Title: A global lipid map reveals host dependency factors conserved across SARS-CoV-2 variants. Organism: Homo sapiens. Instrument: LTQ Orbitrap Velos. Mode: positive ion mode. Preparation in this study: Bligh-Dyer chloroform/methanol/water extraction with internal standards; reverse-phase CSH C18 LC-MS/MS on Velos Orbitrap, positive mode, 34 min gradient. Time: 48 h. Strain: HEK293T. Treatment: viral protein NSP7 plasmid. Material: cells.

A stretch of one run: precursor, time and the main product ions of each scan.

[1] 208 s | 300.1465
101.0218 : 7.2 / 135.0977 : 15.2 / 173.1088 : 8.1 / 174.1930 : 7.7 / 238.0820 : 8.5 / 240.2252 : 29.8 / 241.2167 : 6.9 / 244.1734 : 20.2 / 255.0850 : 10.7 / 258.2567 : 7.7 / 268.2487 : 50.8 / 281.3376 : 30.4 / 282.3061 : 100.0 / 283.2482 : 65.2.

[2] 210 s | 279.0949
89.0184 : 45.9 / 133.0292 : 40.1 / 149.0739 : 19.8 / 173.1780 : 29.9 / 177.1472 : 28.1 / 195.1674 : 100.0 / 201.0331 : 7.6 / 205.2168 : 43.4 / 217.2500 : 17.7 / 233.2098 : 6.5 / 235.2180 : 23.4 / 243.0037 : 12.4 / 260.1343 : 7.1 / 261.3188 : 36.4.

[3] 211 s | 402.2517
162.0557 : 13.2 / 173.0510 : 12.3 / 250.2488 : 18.1 / 268.1925 : 27.4 / 301.2620 : 8.0 / 314.2760 : 22.8 / 320.8784 : 12.4 / 342.2864 : 15.0 / 344.3049 : 43.8 / 372.1917 : 29.4 / 384.2443 : 100.0 / 385.3123 : 47.3 / 386.3091 : 11.6 / 392.8573 : 14.6.

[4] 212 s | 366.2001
109.8626 : 6.4 / 133.0676 : 7.2 / 148.8386 : 5.7 / 156.9008 : 6.7 / 181.1306 : 6.1 / 195.8263 : 5.4 / 264.3004 : 6.5 / 279.0952 : 100.0 / 296.1184 : 7.3 / 303.1308 : 6.8 / 315.6709 : 7.4 / 340.8947 : 9.7 / 348.1623 : 6.9 / 357.8709 : 6.6.

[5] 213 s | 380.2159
102.1229 : 100.0 / 107.0693 : 1.1 / 200.1274 : 1.4 / 279.0914 : 77.4 / 298.1338 : 1.1 / 345.1808 : 1.5 / 348.2460 : 4.0 / 362.2126 : 17.9 / 363.2481 : 10.2.

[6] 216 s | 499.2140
106.9886 : 4.0 / 121.0294 : 6.7 / 122.8455 : 3.3 / 133.0659 : 5.4 / 135.0813 : 100.0 / 140.9252 : 3.8 / 199.0805 : 5.7 / 215.0733 : 7.3 / 225.0237 : 5.2 / 264.8102 : 4.3 / 365.1417 : 7.5 / 405.1730 : 12.1 / 467.4288 : 4.2 / 499.2088 : 18.9.

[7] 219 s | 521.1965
264.2804 : 37.2 / 280.2869 : 4.0 / 282.3463 : 4.5 / 293.1557 : 2.6 / 341.1493 : 1.8 / 421.3814 : 1.9 / 459.4126 : 2.7 / 460.2323 : 2.2 / 461.3722 : 2.1 / 463.1828 : 1.9 / 490.5573 : 5.1 / 502.6039 : 100.0 / 503.5584 : 48.7 / 504.5325 : 4.9.

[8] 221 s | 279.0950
85.0989 : 6.8 / 89.0387 : 42.3 / 107.0754 : 2.4 / 117.0614 : 1.4 / 129.0629 : 5.8 / 133.0438 : 30.3 / 151.1337 : 3.6 / 173.0724 : 36.2 / 177.0487 : 29.9 / 191.1814 : 2.6 / 195.1040 : 100.0 / 205.0441 : 1.6 / 217.1432 : 8.6 / 235.1129 : 6.7.

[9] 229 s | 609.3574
292.2118 : 52.8 / 314.9164 : 61.7 / 337.9102 : 54.4 / 355.1833 : 64.8 / 461.1960 : 52.8 / 471.4168 : 48.6 / 475.3611 : 64.2 / 487.0801 : 48.3 / 489.3216 : 59.5 / 527.1083 : 91.6 / 549.2809 : 78.7 / 551.3094 : 57.3 / 590.6474 : 57.6 / 592.5204 : 100.0.

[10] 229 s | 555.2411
133.1351 : 31.0 / 135.0583 : 53.7 / 173.0108 : 27.5 / 264.3218 : 18.4 / 271.0609 : 93.4 / 285.1602 : 31.4 / 311.1293 : 49.6 / 365.1578 : 36.5 / 405.1861 : 72.2 / 421.1855 : 100.0 / 461.1849 : 18.5 / 473.4685 : 18.5 / 537.0015 : 17.2 / 537.6066 : 93.0.

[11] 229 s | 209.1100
100.1123 : 0.6 / 135.0814 : 5.2 / 209.1084 : 100.0.

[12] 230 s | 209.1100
106.0776 : 7.6 / 133.1750 : 9.6 / 135.1182 : 46.7 / 151.1903 : 7.2 / 164.1732 : 17.9 / 178.1811 : 12.8 / 182.2315 : 48.4 / 191.0654 : 100.0.

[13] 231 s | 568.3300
209.0687 : 32.8 / 353.3717 : 7.5 / 383.2731 : 26.1 / 417.2195 : 4.0 / 430.3905 : 7.4 / 486.3035 : 5.5 / 493.2290 : 100.0 / 503.2733 : 17.6 / 510.7394 : 6.1 / 533.4014 : 5.7 / 549.3962 : 4.3 / 550.3930 : 20.4 / 551.4120 : 50.2 / 559.7918 : 12.5.

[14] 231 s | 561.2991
135.1213 : 29.2 / 314.7587 : 28.3 / 339.4072 : 23.2 / 379.8053 : 38.6 / 409.3509 : 31.7 / 422.4299 : 23.1 / 475.9605 : 56.4 / 478.9303 : 36.4 / 501.2774 : 100.0 / 503.3036 : 28.1 / 517.1741 : 45.5 / 529.1962 : 58.2 / 543.2172 : 74.4 / 544.2650 : 74.6.

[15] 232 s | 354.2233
103.1074 : 14.7 / 118.0722 : 14.2 / 126.0673 : 10.9 / 129.9980 : 10.6 / 174.9394 : 10.0 / 200.2119 : 21.5 / 256.0864 : 17.5 / 262.2492 : 13.8 / 272.1835 : 44.4 / 292.2844 : 24.2 / 296.3073 : 13.8 / 312.2037 : 19.0 / 336.4077 : 100.0 / 337.4131 : 26.9.

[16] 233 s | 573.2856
175.1169 : 27.8 / 335.2863 : 23.3 / 356.0988 : 28.7 / 405.1992 : 27.1 / 435.3745 : 100.0 / 439.0593 : 40.7 / 463.4229 : 36.3 / 467.2075 : 38.6 / 512.0645 : 42.0 / 513.2336 : 34.7 / 515.2650 : 84.2 / 535.8583 : 26.6 / 555.2699 : 42.1 / 556.1871 : 62.0.

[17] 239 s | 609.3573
213.1581 : 37.7 / 285.2357 : 36.8 / 321.9477 : 43.8 / 325.2382 : 69.6 / 326.9400 : 36.2 / 343.3894 : 34.0 / 365.2732 : 36.8 / 497.2270 : 60.7 / 517.7284 : 44.7 / 526.4031 : 32.7 / 529.5932 : 37.6 / 549.3161 : 54.4 / 551.2606 : 67.0 / 591.4899 : 100.0.

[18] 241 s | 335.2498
107.0496 : 1.7 / 230.1194 : 2.2 / 238.2181 : 78.2 / 274.1950 : 100.0 / 299.2712 : 5.1 / 335.2483 : 27.1.

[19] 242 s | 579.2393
266.3006 : 12.2 / 267.2257 : 8.7 / 322.8311 : 9.0 / 328.8214 : 9.4 / 357.3232 : 10.7 / 441.4004 : 11.1 / 447.2394 : 7.8 / 505.3600 : 9.0 / 519.7238 : 15.8 / 521.2173 : 15.9 / 541.0633 : 19.5 / 556.8462 : 10.0 / 561.2841 : 100.0 / 562.2877 : 53.5.

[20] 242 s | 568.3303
404.9508 : 14.2 / 429.2974 : 17.9 / 430.3908 : 26.8 / 439.3009 : 16.5 / 482.8931 : 14.7 / 493.0648 : 100.0 / 493.6846 : 27.1 / 508.3896 : 15.5 / 510.3766 : 26.1 / 530.6879 : 13.7 / 548.7424 : 34.8 / 550.5988 : 76.4 / 551.4044 : 59.3 / 557.1887 : 31.3.

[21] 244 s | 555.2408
132.9975 : 25.0 / 135.0310 : 6.6 / 173.0269 : 16.7 / 191.1134 : 17.9 / 249.0417 : 5.4 / 271.1807 : 35.1 / 285.1093 : 81.2 / 311.1151 : 100.0 / 405.1976 : 82.5 / 417.2414 : 4.2 / 421.2502 : 11.0 / 461.2970 : 8.6 / 473.3775 : 5.5 / 537.4219 : 40.4.

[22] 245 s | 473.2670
132.9163 : 25.9 / 172.1698 : 33.0 / 181.1946 : 38.3 / 253.0679 : 35.5 / 287.1220 : 45.3 / 301.2564 : 29.6 / 347.0873 : 28.1 / 391.1000 : 32.0 / 413.0411 : 30.5 / 414.4014 : 65.7 / 415.2675 : 75.4 / 429.3830 : 49.9 / 455.3625 : 65.3 / 456.3307 : 100.0.

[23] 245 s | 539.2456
159.0681 : 13.4 / 171.1368 : 16.8 / 189.1481 : 36.6 / 237.1486 : 14.0 / 265.1064 : 37.9 / 285.2423 : 25.4 / 295.1145 : 15.8 / 297.2451 : 16.6 / 391.2930 : 40.8 / 415.3373 : 16.1 / 427.2515 : 32.7 / 445.2393 : 13.7 / 521.2480 : 100.0 / 522.2373 : 30.6.

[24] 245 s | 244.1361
107.0498 : 41.8 / 138.0923 : 89.5 / 213.0925 : 1.6 / 244.1349 : 100.0.

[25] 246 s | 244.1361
107.0770 : 7.6 / 138.1036 : 100.0 / 179.1576 : 4.2 / 213.2637 : 8.9 / 226.2729 : 29.5.

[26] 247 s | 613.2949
224.0894 : 22.6 / 311.3054 : 23.9 / 325.2069 : 49.6 / 327.2053 : 62.4 / 357.2011 : 33.3 / 358.2254 : 18.2 / 445.2186 : 18.7 / 461.3391 : 15.9 / 531.3075 : 19.7 / 532.3989 : 18.4 / 554.4698 : 35.6 / 555.3898 : 100.0 / 595.3091 : 27.4 / 596.4438 : 40.7.

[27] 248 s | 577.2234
135.0268 : 2.4 / 247.2020 : 2.8 / 265.2897 : 10.6 / 313.3814 : 2.4 / 321.3725 : 3.3 / 454.2723 : 2.7 / 454.9692 : 3.5 / 503.8696 : 3.0 / 518.5393 : 2.3 / 519.9657 : 3.5 / 543.2938 : 3.6 / 560.5284 : 8.6 / 561.4039 : 7.2 / 577.2230 : 100.0.

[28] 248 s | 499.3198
109.9604 : 42.2 / 135.0813 : 100.0 / 140.1582 : 38.3 / 164.9217 : 33.4 / 173.0978 : 34.8 / 204.9944 : 39.8 / 237.7715 : 44.7 / 265.1527 : 38.7 / 304.0718 : 38.9 / 323.9190 : 40.7 / 324.2039 : 41.9 / 330.9834 : 45.2 / 439.3447 : 44.6 / 481.2409 : 41.0.

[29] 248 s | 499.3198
237.1318 : 14.7 / 257.1577 : 9.8 / 298.8082 : 10.8 / 303.1165 : 11.3 / 313.1721 : 23.9 / 357.2210 : 23.0 / 365.2702 : 56.4 / 405.2466 : 100.0 / 415.1317 : 9.8 / 416.9511 : 9.4 / 439.4186 : 32.0 / 441.3505 : 50.0 / 481.3795 : 76.1 / 482.2986 : 40.1.

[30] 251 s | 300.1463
93.0269 : 0.9 / 152.1120 : 0.9 / 206.1558 : 1.1 / 211.2524 : 0.9 / 238.2194 : 1.4 / 239.2217 : 3.7 / 251.3107 : 0.9 / 300.1466 : 100.0.

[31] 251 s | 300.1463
92.0965 : 3.8 / 117.0791 : 3.3 / 170.1500 : 3.6 / 207.2626 : 3.3 / 228.2117 : 3.8 / 238.2829 : 100.0 / 239.3022 : 31.7 / 240.2561 : 3.0 / 255.1720 : 5.9 / 256.3073 : 6.4 / 268.3223 : 14.3 / 281.3092 : 5.5 / 282.2365 : 26.0 / 283.3158 : 15.8.

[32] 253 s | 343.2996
282.2444 : 100.0 / 343.2978 : 15.3.

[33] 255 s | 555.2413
133.0126 : 40.6 / 135.0780 : 14.5 / 173.0776 : 21.8 / 191.0841 : 20.1 / 271.0656 : 41.2 / 285.1413 : 99.0 / 311.0943 : 100.0 / 405.1778 : 85.6 / 417.2377 : 4.7 / 421.2310 : 13.0 / 461.3921 : 4.9 / 472.9996 : 2.5 / 497.4081 : 3.1 / 537.3232 : 40.6.

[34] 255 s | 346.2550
102.1068 : 5.6 / 120.1222 : 7.2 / 197.0956 : 2.0 / 200.1677 : 22.9 / 203.2410 : 4.7 / 212.1797 : 4.0 / 213.2249 : 6.1 / 264.1748 : 3.2 / 284.3297 : 40.4 / 285.2795 : 100.0 / 285.8972 : 6.1 / 287.3020 : 22.7 / 305.0980 : 2.6 / 329.2285 : 4.9.

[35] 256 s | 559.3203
135.0365 : 28.0 / 317.0088 : 15.4 / 392.2407 : 14.3 / 421.3853 : 100.0 / 447.1210 : 13.7 / 448.2195 : 16.7 / 451.2468 : 15.1 / 499.1909 : 31.4 / 500.3526 : 18.5 / 501.4715 : 40.7 / 533.9109 : 12.2 / 540.8415 : 19.0 / 541.5804 : 28.9 / 542.4124 : 39.2.

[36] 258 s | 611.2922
205.2162 : 9.6 / 221.1625 : 21.5 / 327.1947 : 10.9 / 355.0761 : 21.0 / 356.1511 : 47.4 / 429.2190 : 12.4 / 469.1980 : 14.7 / 473.4610 : 100.0 / 529.0567 : 9.3 / 536.4500 : 11.2 / 551.1240 : 47.9 / 553.2164 : 17.4 / 593.5620 : 19.6 / 595.7695 : 16.1.

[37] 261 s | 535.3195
253.1699 : 28.9 / 264.3266 : 19.5 / 291.2987 : 24.0 / 311.2617 : 12.9 / 311.8690 : 15.6 / 325.1990 : 12.5 / 440.3287 : 12.2 / 453.1908 : 17.8 / 461.5071 : 18.5 / 475.0380 : 26.0 / 491.4466 : 16.2 / 516.4382 : 15.2 / 517.2798 : 100.0 / 518.1298 : 21.1.

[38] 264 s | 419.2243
85.0867 : 3.1 / 107.0187 : 11.1 / 127.1693 : 3.9 / 135.0167 : 100.0 / 197.0111 : 1.8 / 265.3104 : 2.4 / 275.1055 : 1.6 / 293.3131 : 2.5 / 318.2730 : 1.8 / 325.1868 : 12.5 / 360.9745 : 3.1 / 401.3027 : 5.9 / 402.3401 : 2.8 / 410.8642 : 4.1.

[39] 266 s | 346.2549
118.1202 : 21.7 / 133.0897 : 12.4 / 200.1622 : 100.0 / 201.1815 : 25.9 / 203.9493 : 16.3 / 216.2338 : 12.8 / 264.1527 : 85.9 / 265.2025 : 50.5 / 273.2018 : 14.3 / 286.2817 : 34.5 / 287.2975 : 11.3 / 289.0140 : 25.0 / 298.3496 : 17.9 / 329.2993 : 46.3.

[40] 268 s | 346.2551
147.1001 : 13.3 / 203.2251 : 16.7 / 214.2282 : 22.9 / 217.2306 : 21.7 / 254.3094 : 15.3 / 264.2602 : 65.8 / 285.3239 : 24.5 / 286.2458 : 16.7 / 287.2639 : 100.0 / 305.1439 : 46.2 / 322.9455 : 19.3 / 325.1938 : 12.9 / 327.3145 : 40.9 / 328.3747 : 79.1.

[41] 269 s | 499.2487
135.0040 : 14.1 / 255.2210 : 7.0 / 293.3020 : 7.0 / 357.3169 : 11.5 / 365.1771 : 100.0 / 369.1480 : 9.8 / 387.3405 : 8.0 / 405.2743 : 15.8 / 411.1582 : 13.4 / 439.5014 : 6.8 / 441.4371 : 23.5 / 480.2827 : 14.7 / 481.5180 : 44.7 / 482.4380 : 12.9.

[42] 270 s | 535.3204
175.0367 : 46.4 / 387.1450 : 34.0 / 392.2678 : 29.3 / 397.2605 : 38.5 / 434.4183 : 27.5 / 441.1806 : 27.7 / 453.1694 : 30.2 / 475.0764 : 53.8 / 477.2440 : 98.1 / 499.4431 : 100.0 / 516.5620 : 75.3 / 517.3409 : 36.5 / 518.2689 : 51.8 / 523.0118 : 58.4.

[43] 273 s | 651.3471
270.8973 : 16.5 / 274.2261 : 12.7 / 340.1198 : 11.9 / 378.6936 : 15.5 / 465.0181 : 12.0 / 473.8291 : 13.9 / 516.2247 : 30.5 / 517.3177 : 100.0 / 518.4311 : 15.6 / 557.4245 : 26.6 / 566.7773 : 24.9 / 567.6548 : 16.5 / 591.0922 : 15.0 / 633.4874 : 20.3.

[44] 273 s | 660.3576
173.0763 : 36.4 / 191.0869 : 11.3 / 358.2024 : 15.1 / 475.3009 : 25.4 / 492.3199 : 10.2 / 493.2652 : 100.0 / 495.4388 : 15.4 / 548.5333 : 12.5 / 549.2521 : 23.9 / 565.3195 : 38.0 / 602.4519 : 12.5 / 615.4767 : 12.8 / 642.1133 : 28.6 / 643.4397 : 52.2.

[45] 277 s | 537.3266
157.0330 : 5.9 / 265.1819 : 5.7 / 281.2247 : 11.0 / 282.1646 : 13.5 / 319.0821 : 6.2 / 345.1224 : 6.4 / 399.3039 : 5.3 / 426.1970 : 9.3 / 439.3633 : 7.6 / 479.2296 : 12.5 / 491.3688 : 5.7 / 504.1888 : 33.5 / 518.6808 : 6.3 / 519.9987 : 100.0.

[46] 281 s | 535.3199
135.1750 : 38.7 / 270.2101 : 50.0 / 316.9569 : 18.1 / 361.6947 : 24.4 / 425.1916 : 21.4 / 453.1591 : 32.7 / 475.2493 : 100.0 / 477.3084 : 35.9 / 499.4506 : 35.4 / 513.5176 : 20.3 / 516.5872 : 43.6 / 517.4669 : 89.1 / 518.2831 : 41.5 / 526.8692 : 64.7.

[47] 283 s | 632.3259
135.0265 : 15.3 / 163.0361 : 6.6 / 237.2024 : 5.9 / 264.9436 : 4.4 / 419.2855 : 16.3 / 447.2397 : 53.1 / 453.2602 : 15.1 / 503.2901 : 5.1 / 520.7014 : 8.6 / 521.3240 : 100.0 / 596.4547 : 5.0 / 597.2982 : 30.8 / 614.8375 : 6.3 / 615.5432 : 4.5.

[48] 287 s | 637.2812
184.0573 : 12.6 / 370.1449 : 19.0 / 499.1433 : 12.0 / 543.1767 : 13.1 / 555.1855 : 18.7 / 577.2396 : 44.0 / 578.4784 : 20.1 / 579.2425 : 12.5 / 591.3378 : 16.0 / 600.6122 : 11.8 / 618.7241 : 31.0 / 619.4121 : 100.0 / 620.3074 : 48.3 / 621.0596 : 12.6.

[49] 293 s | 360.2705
91.0235 : 12.9 / 123.1498 : 11.9 / 200.1798 : 100.0 / 214.1730 : 59.7 / 217.1500 : 17.1 / 218.1928 : 16.0 / 245.2677 : 13.0 / 278.3307 : 33.2 / 296.3582 : 21.7 / 300.0828 : 29.0 / 301.2726 : 69.3 / 319.1679 : 12.7 / 342.2574 : 64.0 / 343.2043 : 32.7.

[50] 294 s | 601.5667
250.2133 : 6.9 / 301.2389 : 100.0 / 304.7510 : 5.9 / 313.3799 : 5.9 / 345.0490 : 4.8 / 485.3083 : 5.1 / 513.4181 : 4.8 / 525.3846 : 6.0 / 540.3803 : 11.0 / 541.3307 : 7.8 / 543.3525 : 7.9 / 583.5958 : 35.4 / 584.5468 : 75.3 / 585.3215 : 68.5.

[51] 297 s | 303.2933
115.9746 : 2.2 / 157.1627 : 3.0 / 220.9713 : 3.4 / 230.1214 : 2.0 / 231.0679 : 1.9 / 240.2345 : 20.9 / 241.2374 : 34.7 / 242.2404 : 100.0 / 242.2626 : 2.2 / 244.2913 : 2.0.

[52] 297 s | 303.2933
240.2565 : 24.7 / 241.2488 : 87.2 / 242.2599 : 100.0.

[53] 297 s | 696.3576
133.0878 : 2.8 / 135.0814 : 100.0 / 149.0616 : 5.1 / 281.9864 : 2.9 / 301.1458 : 27.8 / 325.1828 : 4.6 / 415.0220 : 2.8 / 419.2244 : 22.2 / 470.8636 : 2.8 / 564.4975 : 2.9 / 585.2916 : 7.3 / 629.5273 : 2.8 / 633.8209 : 2.9 / 666.1425 : 3.0.

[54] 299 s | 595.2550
135.1692 : 15.1 / 392.1570 : 15.6 / 401.2259 : 18.0 / 406.7664 : 15.4 / 441.3510 : 20.6 / 461.1349 : 38.5 / 483.3508 : 15.1 / 484.3428 : 29.8 / 501.2144 : 16.9 / 509.3229 : 100.0 / 510.4511 : 13.9 / 535.4196 : 54.1 / 576.5313 : 22.7 / 577.5034 : 41.2.

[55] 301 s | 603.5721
265.2808 : 12.5 / 301.1822 : 63.3 / 302.2697 : 100.0 / 303.2982 : 31.2 / 323.2881 : 10.2 / 339.1096 : 14.6 / 424.0753 : 11.1 / 465.3137 : 14.3 / 492.3893 : 14.4 / 493.3371 : 10.9 / 510.2812 : 17.6 / 524.9652 : 19.7 / 585.4528 : 33.0 / 586.3386 : 19.0.

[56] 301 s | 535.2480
307.2968 : 21.2 / 325.1399 : 21.6 / 378.4450 : 15.3 / 400.2477 : 21.0 / 453.2726 : 22.8 / 473.1479 : 29.7 / 491.3320 : 23.7 / 494.3748 : 13.5 / 498.3491 : 21.7 / 516.7147 : 100.0 / 517.5159 : 63.6 / 518.4144 : 25.3 / 520.3579 : 22.3 / 524.3503 : 26.5.

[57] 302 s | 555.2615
148.9271 : 1.7 / 199.0121 : 6.2 / 235.0143 : 15.8 / 303.1132 : 1.9 / 321.1640 : 2.6 / 383.0564 : 61.4 / 401.1710 : 2.7 / 433.1216 : 3.4 / 451.1270 : 2.4 / 469.1262 : 100.0 / 537.3379 : 2.7.

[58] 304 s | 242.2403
71.0959 : 1.1 / 82.0868 : 3.9 / 84.1083 : 2.9 / 85.0821 : 1.3 / 97.0959 : 4.5 / 138.0854 : 2.2 / 183.0439 : 33.9 / 184.1926 : 100.0 / 185.1169 : 4.9 / 192.0132 : 2.6 / 224.1341 : 14.3.

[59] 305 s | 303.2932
240.2335 : 16.6 / 241.2374 : 28.7 / 242.2403 : 100.0 / 303.2926 : 21.3.

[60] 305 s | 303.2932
240.2346 : 24.3 / 241.2349 : 100.0 / 242.2379 : 63.2.

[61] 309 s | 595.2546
135.0427 : 8.6 / 422.4100 : 9.8 / 429.3534 : 9.4 / 502.8475 : 10.7 / 509.3024 : 14.1 / 510.1570 : 8.2 / 520.6877 : 7.9 / 531.2222 : 9.9 / 535.4063 : 14.8 / 537.2336 : 11.4 / 560.4248 : 11.0 / 563.4194 : 8.3 / 578.0054 : 18.7 / 595.2480 : 100.0.

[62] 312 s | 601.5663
297.2798 : 3.5 / 301.2047 : 100.0 / 372.3751 : 3.6 / 402.7703 : 3.9 / 410.5062 : 3.9 / 413.2596 : 3.6 / 479.7290 : 4.3 / 497.4470 : 10.2 / 519.3016 : 3.6 / 541.5102 : 7.5 / 565.2999 : 4.3 / 566.3887 : 5.6 / 583.3123 : 17.7 / 584.5107 : 81.9.

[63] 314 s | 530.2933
135.0170 : 100.0 / 301.3093 : 6.4 / 391.3207 : 35.7 / 392.3458 : 44.9 / 419.1807 : 72.8 / 437.0482 : 8.5 / 442.1122 : 6.9 / 455.2978 : 6.1 / 503.3973 : 7.9 / 512.4185 : 5.8 / 513.3334 : 10.7 / 518.6702 : 4.1 / 521.2375 : 21.4 / 521.9406 : 3.9.

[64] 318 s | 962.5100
335.1603 : 35.3 / 385.0928 : 42.3 / 392.3238 : 29.4 / 393.1972 : 100.0 / 632.5297 : 26.3 / 660.0526 : 32.8 / 765.0892 : 26.2 / 777.5757 : 22.8 / 822.3339 : 40.8 / 844.6827 : 61.9 / 901.6082 : 26.9 / 924.5214 : 30.3 / 926.3614 : 46.2 / 930.4069 : 30.7.

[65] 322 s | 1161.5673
591.2885 : 58.7 / 592.3376 : 100.0 / 593.2939 : 32.6 / 814.1296 : 8.6 / 827.4166 : 10.6 / 831.4899 : 12.6 / 1010.6234 : 8.8 / 1033.3544 : 8.6 / 1067.7286 : 9.3 / 1079.4928 : 27.4 / 1103.6119 : 9.4 / 1105.6854 : 14.6 / 1120.4717 : 10.2 / 1142.1138 : 16.9.

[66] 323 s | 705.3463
177.0131 : 12.6 / 327.2092 : 21.2 / 566.4016 : 10.5 / 567.4817 : 20.4 / 570.7142 : 11.2 / 571.3670 : 74.0 / 610.4684 : 15.3 / 611.3056 : 100.0 / 641.4561 : 10.1 / 645.2938 : 18.7 / 647.3397 : 10.0 / 651.7520 : 9.2 / 670.2745 : 10.0 / 687.4580 : 9.4.

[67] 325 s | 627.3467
276.3123 : 7.0 / 383.0685 : 8.3 / 431.3588 : 8.0 / 437.2254 : 5.3 / 459.2402 : 6.6 / 487.3923 : 28.1 / 488.4898 : 7.9 / 489.3208 : 100.0 / 495.4307 : 8.0 / 530.1789 : 7.8 / 539.4359 : 6.4 / 591.3497 : 15.6 / 609.3953 : 10.4 / 611.7473 : 10.1.

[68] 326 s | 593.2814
194.2285 : 12.1 / 272.7602 : 31.2 / 325.1129 : 11.8 / 348.0484 : 12.1 / 415.2260 : 15.3 / 431.3077 : 24.1 / 511.0812 : 12.0 / 525.2546 : 12.6 / 533.3394 : 19.1 / 537.3757 : 18.2 / 543.0805 : 14.0 / 561.4337 : 18.2 / 575.2988 : 100.0 / 576.3775 : 56.7.

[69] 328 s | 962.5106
209.0999 : 19.7 / 493.3093 : 52.1 / 613.4869 : 21.9 / 748.2408 : 17.2 / 777.4524 : 76.3 / 828.1723 : 15.3 / 866.7339 : 17.7 / 898.6143 : 19.2 / 902.3708 : 29.9 / 924.5729 : 100.0 / 925.4326 : 21.3 / 926.4731 : 24.0 / 945.1094 : 32.2 / 950.4514 : 17.5.

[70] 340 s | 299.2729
99.0917 : 72.6 / 100.1279 : 4.2 / 123.1108 : 3.3 / 149.0867 : 3.0 / 199.1194 : 3.7 / 225.2648 : 3.5 / 238.2689 : 25.1 / 239.1326 : 4.3 / 253.2262 : 3.5 / 254.3026 : 3.4 / 257.2849 : 2.8 / 271.2910 : 100.0 / 281.2855 : 36.6 / 282.2510 : 4.2.

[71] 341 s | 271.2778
240.2337 : 100.0 / 240.2711 : 1.5 / 254.2495 : 16.1 / 271.2761 : 73.5.

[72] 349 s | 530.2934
135.0237 : 61.6 / 173.0848 : 3.4 / 191.1182 : 6.3 / 265.1478 : 3.4 / 283.2118 : 3.5 / 307.2814 : 3.9 / 390.3270 : 5.2 / 391.3240 : 60.1 / 392.3334 : 37.1 / 401.2441 : 2.6 / 418.0277 : 7.7 / 419.1806 : 100.0 / 419.8252 : 3.0 / 470.9851 : 3.2.

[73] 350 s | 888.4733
285.0934 : 4.1 / 359.2684 : 5.4 / 419.2460 : 9.8 / 493.2443 : 39.9 / 569.2544 : 6.3 / 602.5214 : 4.8 / 603.3162 : 15.4 / 643.2884 : 13.4 / 703.4027 : 15.2 / 737.3040 : 10.7 / 777.3640 : 100.0 / 835.1700 : 4.8 / 853.5222 : 4.2 / 870.3135 : 4.3.

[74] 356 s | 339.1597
95.0859 : 3.5 / 97.1015 : 3.5 / 109.1015 : 2.0 / 121.1021 : 3.3 / 137.8329 : 2.1 / 142.9395 : 83.0 / 149.1333 : 1.8 / 221.1308 : 1.8 / 251.0655 : 1.7 / 262.0261 : 1.8 / 265.2518 : 3.5 / 275.2110 : 2.1 / 321.2830 : 3.0 / 339.1599 : 100.0.

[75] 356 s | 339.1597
83.0887 : 17.3 / 95.0455 : 29.7 / 142.9470 : 26.2 / 149.1105 : 13.4 / 151.1372 : 18.8 / 163.2071 : 14.7 / 247.1921 : 37.6 / 265.2505 : 86.9 / 281.2025 : 13.4 / 283.2886 : 16.7 / 303.3244 : 31.4 / 304.2978 : 19.5 / 321.3230 : 100.0 / 322.2289 : 30.3.

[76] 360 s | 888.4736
419.4346 : 7.0 / 493.3087 : 99.4 / 557.2845 : 8.1 / 569.4238 : 7.3 / 619.7046 : 9.0 / 677.9195 : 5.5 / 703.5150 : 38.9 / 721.9789 : 5.3 / 736.6968 : 32.2 / 737.4451 : 17.9 / 776.0021 : 11.4 / 777.3613 : 100.0 / 806.5146 : 6.8 / 808.6039 : 7.0.

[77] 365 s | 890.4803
420.1137 : 14.4 / 493.1909 : 29.8 / 494.2736 : 100.0 / 495.2182 : 65.0 / 570.3701 : 11.2 / 704.4016 : 21.6 / 705.4456 : 47.8 / 738.6365 : 13.0 / 739.3969 : 12.8 / 778.4373 : 33.1 / 779.4815 : 60.2 / 790.2376 : 13.3 / 803.5404 : 10.8 / 873.4076 : 26.1.

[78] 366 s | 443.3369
117.1145 : 72.9 / 165.1474 : 28.2 / 200.1807 : 28.8 / 218.9593 : 28.6 / 284.3202 : 22.4 / 327.2074 : 30.5 / 355.2435 : 64.9 / 363.3596 : 23.5 / 369.1859 : 22.4 / 383.3241 : 57.9 / 385.2658 : 80.3 / 399.4452 : 55.6 / 404.4086 : 21.8 / 425.3937 : 100.0.

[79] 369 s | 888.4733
209.1192 : 2.2 / 325.2371 : 1.3 / 419.2946 : 10.1 / 492.7613 : 3.8 / 493.4363 : 100.0 / 566.3687 : 1.5 / 569.3783 : 5.6 / 703.4694 : 37.1 / 735.4951 : 2.6 / 736.4768 : 7.4 / 737.3677 : 12.4 / 776.2241 : 3.3 / 777.5165 : 72.7 / 888.4857 : 1.8.

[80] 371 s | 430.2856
219.0034 : 63.7 / 219.9879 : 12.7 / 259.2976 : 21.1 / 328.0269 : 12.6 / 341.2225 : 18.7 / 342.1397 : 30.5 / 343.1121 : 16.1 / 350.4184 : 35.2 / 369.3625 : 39.9 / 370.3442 : 30.5 / 389.3831 : 18.0 / 412.3831 : 54.7 / 413.3582 : 100.0 / 421.7034 : 17.4.

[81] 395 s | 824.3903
493.1735 : 47.3 / 541.1613 : 18.6 / 551.5562 : 22.9 / 579.7576 : 15.6 / 585.2865 : 17.9 / 681.1668 : 19.8 / 743.6224 : 64.9 / 744.4625 : 25.8 / 745.5321 : 79.2 / 789.4424 : 31.4 / 791.4711 : 16.8 / 806.0767 : 58.6 / 807.4722 : 100.0 / 815.0594 : 15.6.

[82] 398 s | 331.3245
268.2656 : 11.1 / 269.2688 : 31.6 / 270.2719 : 100.0 / 331.3292 : 13.3.

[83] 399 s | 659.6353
221.1599 : 16.2 / 270.3275 : 19.2 / 329.3615 : 24.6 / 330.3123 : 97.2 / 454.7839 : 39.2 / 459.3175 : 16.0 / 492.5720 : 42.7 / 521.2981 : 15.6 / 615.5801 : 27.3 / 624.3990 : 21.7 / 641.4594 : 46.9 / 642.5456 : 100.0 / 643.3383 : 61.3 / 644.1724 : 25.3.

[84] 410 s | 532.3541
165.1631 : 10.9 / 195.0144 : 8.9 / 315.2764 : 9.6 / 431.4743 : 10.0 / 441.2997 : 12.9 / 441.9937 : 13.3 / 452.4773 : 77.2 / 472.3389 : 7.9 / 473.2103 : 10.1 / 479.2817 : 10.0 / 504.4872 : 14.4 / 513.5535 : 14.2 / 514.4675 : 24.4 / 515.4137 : 100.0.

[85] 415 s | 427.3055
105.0964 : 10.5 / 129.0625 : 16.7 / 255.1778 : 10.6 / 269.1653 : 100.0 / 287.1496 : 10.0 / 315.2813 : 18.6 / 327.7388 : 16.2 / 355.2758 : 15.5 / 366.3293 : 19.9 / 367.3288 : 17.2 / 382.2905 : 11.5 / 395.1983 : 11.6 / 409.2813 : 85.3 / 410.4695 : 34.2.

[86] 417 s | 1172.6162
419.1216 : 20.3 / 493.1757 : 19.5 / 569.5154 : 8.4 / 609.2612 : 8.3 / 703.3549 : 23.9 / 776.5410 : 7.2 / 777.3705 : 73.9 / 820.7730 : 8.0 / 853.3673 : 19.7 / 987.5615 : 50.7 / 1021.3461 : 6.8 / 1061.4738 : 100.0 / 1136.6779 : 7.2 / 1139.9821 : 8.1.

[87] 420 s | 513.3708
373.2255 : 3.1 / 375.3430 : 100.0 / 452.4644 : 1.1 / 453.1214 : 1.8 / 453.7549 : 5.4 / 454.6541 : 23.9 / 455.3015 : 69.1 / 494.5223 : 2.6 / 495.4536 : 28.2 / 496.3910 : 11.9.

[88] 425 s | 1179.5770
1178.7083 : 65.4 / 1179.6101 : 100.0.

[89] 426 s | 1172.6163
285.1288 : 2.8 / 419.1629 : 18.0 / 493.3192 : 35.8 / 569.3253 : 8.6 / 609.3795 : 3.7 / 703.3319 : 26.1 / 777.3709 : 100.0 / 853.2975 : 10.7 / 986.8021 : 7.7 / 987.5254 : 43.4 / 1021.2657 : 14.1 / 1060.2941 : 14.2 / 1061.5021 : 99.1 / 1172.6251 : 7.6.

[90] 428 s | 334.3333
97.1241 : 7.4 / 119.1009 : 100.0 / 120.1339 : 64.0 / 133.1496 : 63.3 / 134.1440 : 46.5 / 135.0418 : 14.1 / 147.1503 : 39.8 / 157.1686 : 9.4 / 161.2007 : 28.4 / 175.1764 : 7.2 / 190.2102 : 30.2 / 204.1008 : 23.4 / 298.1800 : 7.1 / 325.2462 : 7.9.

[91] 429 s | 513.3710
271.3046 : 1.2 / 372.3450 : 1.0 / 373.3275 : 2.5 / 374.0175 : 5.3 / 375.2577 : 100.0 / 375.9736 : 1.2 / 453.1743 : 4.1 / 453.9132 : 4.2 / 454.6620 : 19.5 / 455.3256 : 62.8 / 494.7841 : 2.1 / 495.5051 : 8.4 / 496.5333 : 3.7.
